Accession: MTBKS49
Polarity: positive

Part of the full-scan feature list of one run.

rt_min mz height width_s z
16.93 760.453 4.6e1 2 -
16.93 703.412 4.4e1 2 -
16.93 659.419 4.1e1 3 -
16.93 740.491 3.4e1 2 -
16.94 786.469 9.1e1 8 -
16.94 767.537 6.6e1 4 -
16.94 771.490 5.7e1 4 -
16.94 146.980 5.4e1 7 -
16.95 461.325 9.5e1 4 -
16.95 747.503 9.1e1 6 1
16.96 831.574 1.2e2 6 -
16.96 729.493 1.0e2 7 -
16.96 778.545 8.7e1 7 -
16.96 847.567 8.2e1 6 -
16.96 747.511 8.3e1 7 1
16.97 848.584 1.2e2 5 1
16.97 337.270 6.3e1 7 -
16.97 475.336 4.7e1 5 -
16.97 305.208 3.4e1 6 -
16.98 583.432 6.2e1 4 1
16.98 469.281 5.4e1 4 -
16.98 730.489 5.3e1 8 -
16.98 515.376 5.1e1 6 -
16.98 333.239 3.5e1 5 -
16.99 588.459 1.1e2 7 -
16.99 826.545 9.7e1 6 1
16.99 835.577 7.4e1 5 -
16.99 475.343 5.6e1 4 -
16.99 555.398 3.4e1 5 -
17.00 233.190 5.9e1 6 -
17.00 1084.851 5.8e1 5 -
17.00 832.575 4.8e1 9 -
17.00 926.587 4.5e1 5 -
17.01 1084.840 7.9e1 2 1
17.01 613.450 5.4e1 4 -
17.01 836.547 4.8e1 4 -
17.01 779.549 4.4e1 6 -
17.01 810.533 6.1e1 9 -
17.01 605.366 5.3e1 9 -
17.01 685.432 5.0e1 5 -
